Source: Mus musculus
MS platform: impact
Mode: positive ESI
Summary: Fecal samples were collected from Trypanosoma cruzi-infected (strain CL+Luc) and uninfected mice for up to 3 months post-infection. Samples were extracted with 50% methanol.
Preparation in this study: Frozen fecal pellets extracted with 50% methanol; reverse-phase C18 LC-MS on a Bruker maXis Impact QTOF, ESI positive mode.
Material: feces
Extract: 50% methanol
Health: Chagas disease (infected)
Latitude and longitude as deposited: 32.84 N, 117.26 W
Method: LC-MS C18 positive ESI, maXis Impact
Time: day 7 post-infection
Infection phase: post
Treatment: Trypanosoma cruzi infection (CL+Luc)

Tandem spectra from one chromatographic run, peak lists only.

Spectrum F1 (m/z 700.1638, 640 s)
117.0959 : 821; 175.1380 : 553; 447.2947 : 585; 489.3252 : 507; 505.3383 : 528; 621.4222 : 516; 679.4599 : 542; 696.8070 : 710; 697.1431 : 999; 697.4823 : 690

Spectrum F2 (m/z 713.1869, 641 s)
117.0964 : 999; 175.1376 : 749; 389.2539 : 716; 419.2636 : 709; 424.2755 : 818; 438.2907 : 672; 447.2949 : 820; 453.2973 : 755; 621.4192 : 718; 679.4621 : 703

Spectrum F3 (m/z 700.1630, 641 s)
117.0962 : 999; 175.1379 : 812; 389.2530 : 675; 447.2956 : 758; 505.3358 : 657; 563.3773 : 747; 607.4048 : 650; 679.4634 : 823; 697.1448 : 953; 697.4772 : 637

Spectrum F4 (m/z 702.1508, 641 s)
117.0966 : 91; 389.2537 : 85; 402.2639 : 92; 409.2707 : 93; 447.2939 : 104; 460.3039 : 96; 489.3251 : 89; 505.3368 : 86; 679.4622 : 88; 702.1506 : 999

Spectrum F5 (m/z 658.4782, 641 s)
117.0964 : 761; 175.1371 : 641; 389.2531 : 699; 409.2709 : 580; 447.2955 : 836; 505.3356 : 820; 563.3774 : 584; 655.4464 : 599; 655.6978 : 999; 655.9495 : 811

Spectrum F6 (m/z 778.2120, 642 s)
117.0960 : 999; 157.1279 : 595; 175.1377 : 790; 233.1791 : 526; 447.2975 : 422; 505.3386 : 413; 519.3401 : 392; 563.3776 : 394; 774.8612 : 520; 775.1938 : 510

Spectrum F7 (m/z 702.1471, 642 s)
117.0959 : 93; 389.2527 : 91; 402.2606 : 94; 431.2813 : 106; 447.2939 : 97; 460.3029 : 97; 489.3234 : 89; 665.4453 : 80; 679.4611 : 99; 702.1487 : 999

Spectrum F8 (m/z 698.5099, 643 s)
117.0955 : 999; 175.1374 : 798; 389.2519 : 819; 431.2830 : 876; 433.2788 : 871; 447.2945 : 999; 460.3036 : 782; 467.3112 : 902; 505.3352 : 848; 621.4196 : 836

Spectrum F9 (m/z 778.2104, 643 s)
99.0859 : 410; 117.0953 : 999; 157.1268 : 525; 175.1371 : 816; 233.1782 : 422; 432.2740 : 423; 447.2962 : 472; 679.4600 : 388; 737.5012 : 401; 774.8571 : 421

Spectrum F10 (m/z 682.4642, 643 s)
117.0963 : 221; 389.2526 : 218; 409.2708 : 180; 438.2904 : 217; 447.2934 : 234; 467.3111 : 211; 505.3343 : 265; 621.4176 : 196; 679.4602 : 269; 682.4647 : 999

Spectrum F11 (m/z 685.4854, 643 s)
438.2903 : 179; 447.2926 : 225; 621.4182 : 200; 667.4562 : 200; 667.7917 : 228; 679.4608 : 181; 682.1324 : 552; 682.4650 : 999; 682.8017 : 500; 683.1348 : 251

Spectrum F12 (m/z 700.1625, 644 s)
117.0959 : 999; 431.2821 : 707; 447.2957 : 986; 489.3229 : 733; 491.3213 : 755; 505.3365 : 793; 563.3781 : 810; 621.4196 : 762; 665.4467 : 790; 679.4623 : 810

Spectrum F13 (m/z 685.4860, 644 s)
117.0964 : 338; 409.2701 : 293; 447.2948 : 385; 505.3355 : 326; 563.3771 : 308; 621.4191 : 353; 679.4599 : 394; 682.1324 : 589; 682.4673 : 999; 682.8003 : 531

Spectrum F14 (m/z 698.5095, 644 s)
117.0960 : 999; 175.1374 : 748; 389.2534 : 705; 409.2693 : 673; 431.2812 : 859; 433.2789 : 776; 447.2949 : 777; 505.3375 : 700; 621.4183 : 682; 679.4613 : 677

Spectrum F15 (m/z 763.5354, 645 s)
115.0801 : 451; 117.0959 : 999; 157.1265 : 423; 175.1382 : 754; 233.1777 : 450; 447.2929 : 436; 468.3004 : 397; 505.3358 : 410; 737.5016 : 441; 760.1807 : 425

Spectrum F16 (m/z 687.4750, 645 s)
389.2528 : 137; 409.2701 : 164; 438.2912 : 191; 447.2947 : 188; 467.3109 : 158; 505.3361 : 148; 563.3785 : 146; 621.4175 : 144; 679.4600 : 195; 687.4729 : 999

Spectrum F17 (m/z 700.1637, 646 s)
117.0961 : 999; 175.1375 : 732; 389.2542 : 722; 431.2827 : 795; 447.2950 : 966; 491.3204 : 771; 505.3364 : 783; 563.3784 : 789; 621.4205 : 818; 679.4626 : 860

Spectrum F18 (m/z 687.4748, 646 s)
389.2543 : 148; 409.2708 : 138; 438.2924 : 174; 447.2950 : 189; 467.3118 : 142; 505.3367 : 129; 563.3785 : 125; 621.4208 : 151; 679.4611 : 160; 687.4739 : 999

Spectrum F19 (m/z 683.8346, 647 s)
389.2538 : 741; 409.2709 : 665; 438.2912 : 749; 447.2964 : 999; 467.3128 : 632; 496.3343 : 611; 505.3371 : 795; 563.3787 : 699; 621.4208 : 769; 679.4617 : 845

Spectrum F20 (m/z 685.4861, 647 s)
117.0959 : 767; 389.2532 : 815; 409.2698 : 713; 438.2915 : 714; 447.2945 : 999; 496.3320 : 630; 505.3361 : 856; 563.3765 : 846; 621.4180 : 902; 679.4613 : 915

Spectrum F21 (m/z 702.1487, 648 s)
402.2603 : 73; 431.2823 : 99; 433.2804 : 70; 438.2901 : 80; 447.2940 : 92; 460.3034 : 81; 489.3234 : 89; 505.3365 : 77; 679.4598 : 82; 702.1491 : 999

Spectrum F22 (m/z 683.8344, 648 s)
117.0957 : 717; 389.2531 : 849; 409.2697 : 751; 438.2900 : 861; 447.2943 : 999; 467.3116 : 791; 505.3355 : 917; 563.3766 : 767; 621.4182 : 833; 679.4608 : 980

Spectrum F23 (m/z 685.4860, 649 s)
117.0960 : 646; 389.2525 : 728; 409.2690 : 717; 438.2898 : 714; 447.2941 : 999; 467.3105 : 655; 505.3358 : 901; 563.3770 : 885; 621.4183 : 869; 679.4593 : 982

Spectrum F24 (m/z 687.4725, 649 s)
389.2527 : 128; 409.2696 : 146; 438.2891 : 159; 447.2934 : 161; 467.3117 : 133; 496.3323 : 114; 505.3360 : 142; 621.4180 : 128; 679.4606 : 162; 687.4728 : 999

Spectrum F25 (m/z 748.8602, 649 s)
99.0853 : 433; 117.0963 : 999; 175.1371 : 678; 446.2885 : 448; 447.2938 : 549; 504.3296 : 433; 563.3760 : 477; 621.4168 : 463; 679.4613 : 557; 737.5034 : 485

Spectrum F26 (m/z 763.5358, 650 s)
99.0863 : 450; 117.0957 : 999; 157.1257 : 455; 175.1365 : 810; 389.2533 : 455; 447.2944 : 609; 497.3236 : 478; 621.4182 : 504; 679.4623 : 454; 737.5041 : 474

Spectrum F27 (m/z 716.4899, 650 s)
117.0955 : 81; 175.1369 : 70; 389.2520 : 64; 409.2698 : 71; 438.2916 : 75; 447.2930 : 75; 482.3169 : 65; 713.9823 : 92; 714.4786 : 82; 716.4880 : 999

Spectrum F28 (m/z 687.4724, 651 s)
389.2521 : 122; 409.2687 : 135; 438.2904 : 154; 447.2939 : 165; 467.3109 : 135; 505.3354 : 134; 563.3763 : 126; 621.4185 : 134; 679.4610 : 168; 687.4730 : 999

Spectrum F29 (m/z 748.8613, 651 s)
117.0960 : 999; 175.1372 : 876; 447.2943 : 758; 504.3298 : 578; 505.3354 : 625; 563.3768 : 614; 621.4172 : 668; 679.4579 : 512; 695.4551 : 512; 737.5002 : 674

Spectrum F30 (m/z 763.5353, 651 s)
99.0858 : 567; 117.0957 : 999; 175.1366 : 648; 447.2958 : 608; 468.3024 : 564; 497.3249 : 697; 526.3448 : 568; 621.4173 : 577; 679.4615 : 631; 737.4982 : 590

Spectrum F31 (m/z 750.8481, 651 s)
117.0961 : 91; 417.2654 : 76; 446.2867 : 82; 447.2927 : 76; 467.3114 : 80; 475.3100 : 85; 504.3293 : 87; 505.3357 : 85; 737.5012 : 74; 750.8475 : 999

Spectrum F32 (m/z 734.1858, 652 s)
117.0955 : 999; 175.1368 : 872; 419.2646 : 648; 438.2901 : 603; 447.2936 : 648; 453.2981 : 737; 477.3047 : 585; 505.3362 : 612; 563.3742 : 608; 731.1659 : 595

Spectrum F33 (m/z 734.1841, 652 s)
117.0958 : 999; 175.1367 : 650; 424.2745 : 563; 447.2936 : 639; 477.3045 : 531; 505.3362 : 542; 563.3764 : 560; 621.4194 : 539; 651.4268 : 561; 679.4617 : 565

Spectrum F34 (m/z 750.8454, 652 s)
117.0958 : 74; 175.1369 : 70; 409.2691 : 74; 446.2878 : 85; 447.2927 : 83; 475.3093 : 77; 504.3281 : 73; 505.3339 : 76; 737.5013 : 70; 750.8469 : 999

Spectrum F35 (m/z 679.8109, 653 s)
117.0956 : 785; 175.1369 : 577; 389.2523 : 713; 409.2691 : 519; 438.2897 : 583; 447.2936 : 999; 467.3108 : 522; 505.3350 : 919; 563.3770 : 810; 621.4180 : 717

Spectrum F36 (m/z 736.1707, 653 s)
395.2537 : 94; 409.2704 : 82; 424.2733 : 95; 438.2881 : 91; 447.2935 : 100; 453.2952 : 88; 482.3145 : 101; 511.3383 : 88; 679.4611 : 85; 736.1699 : 999

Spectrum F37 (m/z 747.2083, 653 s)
117.0961 : 999; 175.1369 : 776; 438.2901 : 662; 446.2863 : 843; 447.2932 : 732; 475.3085 : 697; 505.3321 : 743; 621.4186 : 725; 679.4577 : 637; 737.5023 : 728

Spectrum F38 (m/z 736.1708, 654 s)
117.0958 : 88; 395.2548 : 74; 424.2738 : 78; 438.2902 : 75; 447.2947 : 77; 453.2946 : 86; 467.3087 : 77; 482.3156 : 92; 511.3380 : 87; 736.1715 : 999

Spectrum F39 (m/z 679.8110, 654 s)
117.0960 : 875; 175.1369 : 612; 389.2527 : 705; 409.2701 : 461; 438.2897 : 539; 447.2951 : 999; 467.3132 : 496; 505.3351 : 899; 563.3770 : 806; 621.4183 : 783

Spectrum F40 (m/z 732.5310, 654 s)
117.0962 : 999; 175.1371 : 787; 424.2747 : 809; 447.2941 : 842; 453.2959 : 689; 482.3165 : 682; 505.3347 : 740; 511.3381 : 706; 679.4594 : 833; 709.4711 : 698

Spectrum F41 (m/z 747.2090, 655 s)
117.0959 : 999; 175.1367 : 633; 417.2660 : 622; 446.2882 : 765; 447.2942 : 720; 467.3102 : 588; 505.3361 : 593; 563.3759 : 660; 679.4597 : 673; 737.5030 : 582

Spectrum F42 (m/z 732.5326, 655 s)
117.0961 : 999; 175.1370 : 917; 424.2740 : 879; 447.2945 : 864; 453.2944 : 888; 467.3119 : 769; 482.3150 : 849; 505.3353 : 803; 511.3361 : 850; 679.4578 : 757

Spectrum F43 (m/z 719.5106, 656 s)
117.0960 : 597; 389.2511 : 354; 433.2790 : 384; 447.2921 : 450; 460.3027 : 346; 505.3351 : 410; 679.4610 : 415; 716.1538 : 532; 716.4883 : 999; 716.8239 : 541

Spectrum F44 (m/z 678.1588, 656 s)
117.0956 : 515; 175.1370 : 535; 389.2533 : 565; 438.2900 : 477; 447.2940 : 654; 505.3342 : 499; 563.3778 : 399; 674.7000 : 999; 674.9512 : 951; 675.2004 : 527

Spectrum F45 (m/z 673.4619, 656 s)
108.0910 : 513; 115.0800 : 520; 117.0961 : 999; 175.1371 : 818; 505.3318 : 519; 563.3719 : 806; 621.4179 : 489; 669.9561 : 534; 670.2068 : 557; 670.9504 : 525

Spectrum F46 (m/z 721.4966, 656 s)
117.0959 : 102; 175.1376 : 96; 409.2688 : 107; 431.2816 : 92; 438.2880 : 114; 447.2955 : 100; 467.3106 : 107; 621.4207 : 89; 679.4599 : 99; 721.4968 : 999

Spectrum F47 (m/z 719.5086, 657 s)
117.0959 : 999; 175.1378 : 679; 447.2943 : 587; 460.3008 : 619; 489.3222 : 521; 505.3372 : 571; 518.3453 : 542; 563.3802 : 546; 621.4200 : 568; 679.4598 : 594

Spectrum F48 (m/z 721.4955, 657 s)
117.0953 : 98; 431.2798 : 94; 433.2785 : 92; 438.2902 : 110; 447.2941 : 90; 460.3036 : 108; 467.3122 : 99; 489.3225 : 108; 679.4604 : 87; 721.4964 : 999

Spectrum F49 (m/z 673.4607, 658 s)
99.0854 : 450; 108.0917 : 579; 117.0957 : 999; 389.2481 : 480; 447.2930 : 613; 563.3762 : 544; 669.9446 : 418; 670.2088 : 598; 670.4567 : 961; 670.7094 : 434

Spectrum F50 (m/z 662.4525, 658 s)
89.0654 : 786; 99.0851 : 722; 117.0971 : 767; 175.1366 : 577; 424.2682 : 645; 504.3292 : 569; 533.3465 : 604; 621.4153 : 713; 659.9413 : 699; 660.1876 : 999

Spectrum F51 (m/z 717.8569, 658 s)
117.0964 : 868; 175.1377 : 903; 431.2811 : 778; 433.2780 : 819; 438.2891 : 859; 447.2938 : 999; 460.3042 : 850; 467.3097 : 888; 489.3223 : 886; 491.3195 : 735

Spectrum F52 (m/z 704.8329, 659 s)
447.2938 : 194; 505.3357 : 173; 621.4185 : 158; 686.8038 : 342; 687.1388 : 261; 701.4785 : 714; 701.8143 : 999; 702.1481 : 646; 702.4817 : 326; 703.2277 : 161

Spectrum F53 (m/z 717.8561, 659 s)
117.0958 : 999; 175.1369 : 795; 389.2521 : 710; 402.2621 : 700; 409.2680 : 731; 431.2828 : 749; 433.2786 : 763; 438.2899 : 761; 447.2951 : 810; 460.3026 : 804

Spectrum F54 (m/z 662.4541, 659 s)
99.0859 : 613; 117.0958 : 999; 175.1375 : 603; 389.2472 : 611; 403.2472 : 609; 438.2871 : 663; 467.3108 : 668; 519.3326 : 689; 526.3432 : 672; 659.7016 : 631

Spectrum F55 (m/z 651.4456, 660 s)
175.1361 : 381; 405.2479 : 423; 432.7778 : 433; 497.3152 : 399; 526.3392 : 420; 648.4396 : 709; 648.9370 : 440; 649.1846 : 919; 649.4261 : 999; 651.4362 : 377

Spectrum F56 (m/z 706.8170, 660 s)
389.2532 : 154; 438.2906 : 177; 447.2939 : 164; 467.3121 : 159; 496.3309 : 153; 679.4604 : 171; 686.8035 : 284; 687.1400 : 306; 687.4719 : 157; 706.8192 : 999

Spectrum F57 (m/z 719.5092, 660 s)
117.0959 : 999; 175.1373 : 616; 431.2803 : 611; 438.2895 : 646; 447.2935 : 698; 460.3024 : 692; 489.3239 : 577; 563.3760 : 582; 665.4448 : 574; 679.4600 : 651

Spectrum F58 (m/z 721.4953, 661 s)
117.0961 : 74; 402.2621 : 69; 409.2690 : 81; 431.2821 : 83; 438.2897 : 80; 447.2948 : 80; 460.3044 : 86; 467.3118 : 81; 489.3225 : 84; 721.4955 : 999

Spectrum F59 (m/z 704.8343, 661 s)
389.2524 : 507; 438.2906 : 565; 447.2941 : 647; 467.3102 : 473; 505.3358 : 559; 563.3795 : 526; 679.4608 : 574; 701.4785 : 611; 701.8130 : 999; 702.1472 : 543

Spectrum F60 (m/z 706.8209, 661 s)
409.2697 : 155; 438.2892 : 180; 447.2931 : 149; 467.3117 : 154; 496.3308 : 135; 563.3770 : 127; 679.4601 : 149; 686.8063 : 132; 687.1384 : 128; 706.8206 : 999

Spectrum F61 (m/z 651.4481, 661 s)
89.0643 : 478; 117.0970 : 491; 157.1275 : 538; 446.2829 : 547; 519.3275 : 487; 648.4340 : 784; 648.9302 : 512; 649.1797 : 999; 649.4330 : 733; 651.4471 : 524

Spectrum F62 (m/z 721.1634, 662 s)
117.0963 : 58; 402.2630 : 53; 409.2697 : 59; 431.2836 : 62; 438.2912 : 63; 447.2953 : 62; 460.3032 : 59; 467.3125 : 58; 489.3233 : 55; 721.1633 : 999

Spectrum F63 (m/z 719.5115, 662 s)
117.0961 : 984; 431.2844 : 760; 433.2792 : 979; 438.2912 : 786; 447.2958 : 999; 460.3049 : 893; 489.3240 : 899; 505.3365 : 829; 621.4186 : 767; 679.4625 : 941

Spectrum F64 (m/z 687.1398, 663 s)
389.2545 : 74; 409.2720 : 84; 438.2915 : 93; 447.2954 : 102; 467.3099 : 83; 505.3368 : 75; 563.3804 : 74; 621.4199 : 77; 679.4625 : 95; 687.1404 : 999

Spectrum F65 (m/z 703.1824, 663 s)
389.2553 : 732; 409.2704 : 805; 438.2916 : 999; 447.2965 : 963; 467.3127 : 836; 496.3322 : 754; 505.3371 : 812; 563.3798 : 686; 621.4191 : 752; 679.4615 : 927

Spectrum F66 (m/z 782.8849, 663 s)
99.0861 : 467; 117.0964 : 999; 157.1288 : 574; 175.1361 : 635; 439.2813 : 485; 447.2925 : 414; 468.3050 : 411; 525.3502 : 408; 621.4205 : 392; 737.5033 : 398

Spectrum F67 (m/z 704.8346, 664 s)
117.0962 : 705; 389.2536 : 786; 409.2699 : 693; 438.2907 : 785; 447.2951 : 999; 467.3116 : 822; 505.3375 : 884; 563.3778 : 862; 621.4192 : 893; 679.4622 : 955

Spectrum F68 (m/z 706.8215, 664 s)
389.2547 : 106; 409.2710 : 142; 438.2906 : 152; 447.2946 : 137; 467.3111 : 145; 496.3325 : 125; 505.3370 : 118; 621.4209 : 113; 679.4615 : 131; 706.8214 : 999

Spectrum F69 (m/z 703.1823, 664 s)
389.2537 : 846; 409.2699 : 947; 438.2906 : 978; 447.2949 : 999; 467.3115 : 893; 496.3322 : 770; 505.3367 : 897; 563.3791 : 780; 621.4210 : 763; 679.4617 : 886

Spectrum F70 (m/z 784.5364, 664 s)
99.0855 : 49; 117.0965 : 71; 389.2543 : 44; 409.2718 : 45; 439.2827 : 43; 447.2943 : 53; 468.3024 : 55; 497.3249 : 56; 526.3453 : 45; 784.5369 : 999

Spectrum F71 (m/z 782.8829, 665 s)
117.0959 : 999; 175.1375 : 830; 438.2884 : 556; 439.2802 : 565; 447.2925 : 540; 467.3113 : 523; 468.2989 : 504; 563.3767 : 509; 679.4609 : 555; 737.5048 : 537

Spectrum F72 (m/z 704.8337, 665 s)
117.0958 : 723; 389.2522 : 799; 438.2901 : 859; 447.2936 : 999; 467.3108 : 836; 496.3310 : 724; 505.3341 : 938; 563.3769 : 826; 621.4171 : 908; 679.4593 : 936

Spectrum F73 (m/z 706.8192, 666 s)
380.2482 : 100; 409.2691 : 134; 438.2899 : 135; 447.2941 : 134; 467.3104 : 129; 496.3306 : 118; 505.3339 : 107; 621.4175 : 107; 679.4596 : 126; 706.8198 : 999

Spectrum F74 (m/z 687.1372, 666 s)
389.2524 : 87; 409.2692 : 125; 438.2891 : 108; 447.2935 : 129; 467.3120 : 116; 505.3342 : 103; 621.4178 : 100; 679.4618 : 118; 685.4525 : 93; 687.1379 : 999

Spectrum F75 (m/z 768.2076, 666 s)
99.0856 : 546; 117.0961 : 919; 157.1266 : 579; 175.1370 : 999; 417.2685 : 585; 446.2856 : 506; 447.2945 : 584; 475.3087 : 679; 621.4178 : 547; 679.4597 : 582

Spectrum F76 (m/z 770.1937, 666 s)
117.0958 : 78; 388.2467 : 61; 409.2710 : 75; 417.2650 : 69; 438.2910 : 67; 446.2874 : 82; 475.3079 : 75; 504.3301 : 62; 621.4206 : 63; 770.1935 : 999

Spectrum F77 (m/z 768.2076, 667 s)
99.0853 : 632; 117.0960 : 999; 157.1273 : 613; 175.1370 : 871; 447.2944 : 618; 505.3358 : 611; 563.3757 : 713; 621.4193 : 621; 679.4603 : 641; 737.5016 : 665

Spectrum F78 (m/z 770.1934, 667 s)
117.0956 : 59; 417.2676 : 70; 438.2899 : 65; 446.2869 : 83; 447.2920 : 62; 475.3054 : 83; 504.3296 : 68; 505.3376 : 59; 533.3486 : 72; 770.1942 : 999

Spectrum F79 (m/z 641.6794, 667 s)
157.1276 : 47; 431.2796 : 50; 446.2882 : 61; 447.2893 : 43; 467.3104 : 63; 496.3328 : 55; 540.3554 : 43; 554.3779 : 46; 563.3734 : 53; 641.6788 : 999

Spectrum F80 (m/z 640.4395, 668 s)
117.0956 : 999; 431.2762 : 782; 447.2973 : 877; 453.2925 : 990; 468.3036 : 799; 475.3090 : 724; 504.3296 : 756; 511.3390 : 788; 525.3523 : 796; 540.3569 : 776

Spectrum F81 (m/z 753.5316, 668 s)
117.0965 : 668; 175.1373 : 677; 438.2908 : 640; 447.2964 : 571; 511.3369 : 695; 621.4201 : 591; 706.1487 : 771; 706.4888 : 999; 706.8211 : 760; 750.5128 : 650

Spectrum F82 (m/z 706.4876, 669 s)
389.2534 : 71; 409.2703 : 83; 438.2910 : 96; 447.2949 : 90; 467.3114 : 89; 496.3319 : 72; 505.3358 : 75; 621.4193 : 80; 679.4609 : 86; 706.4872 : 999

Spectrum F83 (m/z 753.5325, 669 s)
117.0960 : 871; 175.1378 : 576; 424.2761 : 579; 453.2967 : 539; 482.3152 : 613; 505.3344 : 515; 563.3787 : 532; 706.1522 : 799; 706.4888 : 999; 706.8225 : 537

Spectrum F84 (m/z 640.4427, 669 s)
89.0658 : 689; 133.0912 : 888; 175.1368 : 908; 438.2933 : 933; 447.2838 : 999; 467.3127 : 797; 482.3169 : 831; 511.3430 : 717; 525.3535 : 871; 555.3684 : 720

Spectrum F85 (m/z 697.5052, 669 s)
117.0962 : 999; 175.1374 : 758; 389.2541 : 817; 409.2704 : 866; 438.2906 : 968; 447.2957 : 844; 467.3119 : 718; 505.3359 : 927; 563.3765 : 855; 679.4598 : 780

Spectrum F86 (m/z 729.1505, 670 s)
706.1520 : 890; 706.4868 : 999; 706.8220 : 670; 707.1569 : 318; 707.4911 : 155; 707.8243 : 59; 725.4943 : 82; 725.8318 : 92; 726.1683 : 84; 727.4796 : 48

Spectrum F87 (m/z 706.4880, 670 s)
389.2542 : 69; 409.2706 : 76; 438.2917 : 88; 447.2957 : 86; 467.3118 : 87; 496.3333 : 67; 505.3373 : 69; 621.4215 : 67; 679.4626 : 80; 706.4882 : 999

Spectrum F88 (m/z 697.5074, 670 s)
117.0959 : 999; 175.1379 : 806; 389.2559 : 577; 409.2730 : 691; 438.2928 : 657; 447.2946 : 999; 467.3138 : 799; 505.3370 : 728; 563.3810 : 596; 679.4625 : 620

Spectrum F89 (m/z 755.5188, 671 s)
117.0962 : 86; 424.2746 : 74; 438.2915 : 73; 453.2968 : 77; 467.3119 : 80; 482.3180 : 86; 679.4600 : 73; 706.4883 : 96; 706.8221 : 70; 755.5217 : 999

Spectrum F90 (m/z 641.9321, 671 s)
117.0967 : 71; 409.2675 : 85; 438.2891 : 82; 447.2964 : 85; 467.3073 : 81; 489.3253 : 72; 496.3293 : 88; 525.3570 : 74; 640.4131 : 117; 641.9310 : 999

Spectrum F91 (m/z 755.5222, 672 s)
117.0962 : 79; 395.2547 : 77; 424.2753 : 84; 438.2925 : 90; 453.2979 : 102; 467.3139 : 78; 482.3189 : 92; 706.1547 : 79; 706.4886 : 90; 755.5209 : 999

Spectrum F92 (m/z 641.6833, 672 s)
409.2730 : 53; 438.2931 : 52; 447.2863 : 56; 467.3126 : 73; 496.3341 : 57; 505.3291 : 58; 525.3575 : 57; 554.3781 : 51; 621.4209 : 59; 641.6841 : 999

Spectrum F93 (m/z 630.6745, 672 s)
117.0970 : 54; 157.1269 : 42; 158.9684 : 46; 226.9565 : 80; 431.2807 : 49; 467.3112 : 56; 496.3272 : 46; 518.3538 : 43; 525.3517 : 57; 630.6736 : 999

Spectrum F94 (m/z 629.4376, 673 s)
373.2382 : 624; 409.2671 : 577; 431.2846 : 643; 447.2941 : 622; 460.3041 : 608; 467.3132 : 508; 489.3255 : 508; 496.3299 : 999; 511.3427 : 567; 525.3543 : 880

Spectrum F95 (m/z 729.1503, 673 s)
706.1550 : 859; 706.4883 : 999; 706.8228 : 627; 707.1559 : 333; 707.4916 : 168; 725.4994 : 241; 725.8343 : 312; 726.1693 : 212; 726.5031 : 111; 727.4828 : 59

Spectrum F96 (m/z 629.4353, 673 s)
117.0967 : 691; 226.9555 : 737; 438.2896 : 816; 439.2884 : 694; 460.3058 : 897; 467.3157 : 744; 496.3322 : 999; 518.3478 : 903; 525.3530 : 844; 563.3721 : 677

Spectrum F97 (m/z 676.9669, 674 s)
117.0974 : 455; 446.2915 : 289; 468.3001 : 293; 519.3333 : 288; 674.4523 : 585; 674.6986 : 999; 674.9495 : 661; 675.1964 : 320; 675.4526 : 323; 676.9702 : 338

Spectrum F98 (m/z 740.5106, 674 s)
117.0966 : 82; 438.2904 : 85; 447.2943 : 79; 460.3029 : 67; 496.3336 : 72; 505.3323 : 70; 720.8259 : 90; 721.1606 : 92; 737.5042 : 67; 740.5095 : 999

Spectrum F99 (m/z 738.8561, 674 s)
117.0958 : 699; 409.2697 : 587; 447.2927 : 632; 460.3038 : 641; 563.3755 : 561; 679.4603 : 563; 735.5023 : 999; 735.8359 : 946; 736.1739 : 609; 736.5021 : 613

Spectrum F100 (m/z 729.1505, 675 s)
706.1519 : 933; 706.4857 : 999; 706.8198 : 651; 707.1549 : 354; 707.4897 : 115; 725.4966 : 495; 725.8321 : 630; 726.1667 : 404; 726.4980 : 173; 726.8401 : 93
